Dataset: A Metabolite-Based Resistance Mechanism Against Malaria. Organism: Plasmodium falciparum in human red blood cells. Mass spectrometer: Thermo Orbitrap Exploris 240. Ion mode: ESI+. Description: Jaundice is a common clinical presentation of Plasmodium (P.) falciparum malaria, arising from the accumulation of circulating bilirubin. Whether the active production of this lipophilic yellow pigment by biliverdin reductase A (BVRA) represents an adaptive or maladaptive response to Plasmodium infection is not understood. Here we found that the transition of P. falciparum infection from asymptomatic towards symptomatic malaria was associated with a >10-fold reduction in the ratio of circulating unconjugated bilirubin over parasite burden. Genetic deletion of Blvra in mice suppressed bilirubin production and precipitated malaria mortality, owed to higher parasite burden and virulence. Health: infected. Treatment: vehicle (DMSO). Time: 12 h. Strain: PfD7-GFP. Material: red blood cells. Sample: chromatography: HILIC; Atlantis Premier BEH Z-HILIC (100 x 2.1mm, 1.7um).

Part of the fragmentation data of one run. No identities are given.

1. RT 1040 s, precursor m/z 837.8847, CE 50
```text
110.0715 Th / 100
123.8377 Th / 32
452.7772 Th / 37
480.4278 Th / 35
487.7025 Th / 33
596.9269 Th / 35
819.5650 Th / 36
```

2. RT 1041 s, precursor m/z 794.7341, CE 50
```text
84.0809 Th / 100
110.0715 Th / 99
228.4394 Th / 82
484.2307 Th / 77
```

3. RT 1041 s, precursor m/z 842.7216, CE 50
```text
640.6224 Th / 89
654.3618 Th / 100
```

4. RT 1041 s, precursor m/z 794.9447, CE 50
```text
830.3582 Th / 99
3837.1123 Th / 100
```

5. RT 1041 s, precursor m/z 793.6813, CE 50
```text
84.0805 Th / 89
116.8527 Th / 93
347.7860 Th / 100
366.4022 Th / 87
485.9153 Th / 95
513.8829 Th / 83
626.7801 Th / 95
```

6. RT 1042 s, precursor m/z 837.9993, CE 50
```text
110.0715 Th / 100
120.0806 Th / 52
163.8884 Th / 33
166.0838 Th / 33
258.7423 Th / 37
```

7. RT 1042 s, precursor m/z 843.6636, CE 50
```text
460.2498 Th / 45
553.3010 Th / 42
577.3077 Th / 37
637.3334 Th / 44
654.3581 Th / 50
660.3523 Th / 35
767.4483 Th / 100
772.9290 Th / 42
```

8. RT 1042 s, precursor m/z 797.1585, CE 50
```text
425.2181 Th / 29
467.1876 Th / 35
538.2229 Th / 26
553.3101 Th / 42
578.3184 Th / 29
637.3283 Th / 34
654.3612 Th / 100
655.3617 Th / 38
656.3644 Th / 36
664.3447 Th / 26
749.4426 Th / 42
767.4384 Th / 90
768.4488 Th / 39
772.4288 Th / 46
```

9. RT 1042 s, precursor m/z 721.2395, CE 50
```text
584.6029 Th / 100
```

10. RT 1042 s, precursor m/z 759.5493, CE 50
```text
675.4332 Th / 76
679.6970 Th / 100
```

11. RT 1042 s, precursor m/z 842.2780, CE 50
```text
436.9153 Th / 77
516.2951 Th / 75
538.2221 Th / 81
553.3094 Th / 74
654.3590 Th / 100
696.0594 Th / 73
775.4384 Th / 89
```

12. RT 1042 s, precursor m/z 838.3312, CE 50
```text
110.0714 Th / 100
120.0806 Th / 28
```

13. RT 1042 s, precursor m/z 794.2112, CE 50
```text
110.0713 Th / 100
120.0809 Th / 94
229.7530 Th / 58
249.8547 Th / 52
```

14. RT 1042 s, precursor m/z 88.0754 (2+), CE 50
```text
43.0179 Th / 19
57.1264 Th / 7
70.0651 Th / 61
88.0756 Th / 100
102.4849 Th / 8
156.3774 Th / 7
```

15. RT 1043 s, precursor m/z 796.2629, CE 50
```text
460.6985 Th / 92
763.4353 Th / 100
```

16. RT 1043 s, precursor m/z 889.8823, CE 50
```text
513.2512 Th / 88
713.4190 Th / 73
797.8256 Th / 100
```

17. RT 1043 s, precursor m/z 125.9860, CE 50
```text
53.6883 Th / 71
58.7773 Th / 63
67.0645 Th / 67
84.9596 Th / 100
```

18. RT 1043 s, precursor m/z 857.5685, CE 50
```text
584.2662 Th / 100
722.3961 Th / 84
```

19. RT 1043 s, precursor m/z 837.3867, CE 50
```text
91.6976 Th / 23
94.1336 Th / 25
105.7254 Th / 23
110.0717 Th / 100
120.3845 Th / 25
136.0752 Th / 30
231.6692 Th / 23
259.6387 Th / 26
330.1919 Th / 22
```

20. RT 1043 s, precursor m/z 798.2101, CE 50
```text
466.2764 Th / 81
794.3068 Th / 100
```

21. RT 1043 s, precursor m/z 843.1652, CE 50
```text
654.3561 Th / 88
767.4377 Th / 100
772.4119 Th / 91
```

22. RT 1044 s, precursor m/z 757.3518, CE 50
```text
467.1868 Th / 83
553.3149 Th / 62
614.9884 Th / 39
654.3629 Th / 100
```

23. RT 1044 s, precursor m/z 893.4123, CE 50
```text
445.2092 Th / 48
524.2449 Th / 62
654.3579 Th / 74
726.3906 Th / 49
767.4511 Th / 100
785.4318 Th / 57
866.4929 Th / 70
```

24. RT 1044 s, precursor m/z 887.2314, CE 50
```text
110.0711 Th / 100
120.0808 Th / 34
129.1022 Th / 41
255.3728 Th / 20
332.5504 Th / 19
```

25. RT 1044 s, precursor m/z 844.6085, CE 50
```text
767.4473 Th / 100
```

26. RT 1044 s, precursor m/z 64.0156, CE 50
```text
40.0686 Th / 94
40.4752 Th / 83
42.6605 Th / 100
42.9315 Th / 76
44.4959 Th / 88
46.0826 Th / 92
47.0122 Th / 86
47.4063 Th / 83
48.2624 Th / 78
54.8396 Th / 85
55.2283 Th / 78
56.5481 Th / 88
60.3889 Th / 92
60.6332 Th / 91
```

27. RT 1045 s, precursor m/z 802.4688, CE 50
```text
1352.5771 Th / 82
1521.3813 Th / 89
3506.1238 Th / 100
```

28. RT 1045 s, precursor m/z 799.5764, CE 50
```text
654.3591 Th / 84
702.8644 Th / 100
```

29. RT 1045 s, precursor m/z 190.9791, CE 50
```text
46.9357 Th / 33
95.2313 Th / 36
105.9630 Th / 100
120.4642 Th / 30
```

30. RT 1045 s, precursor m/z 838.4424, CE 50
```text
110.0711 Th / 100
326.9368 Th / 41
358.1000 Th / 37
413.9171 Th / 38
570.4003 Th / 38
```
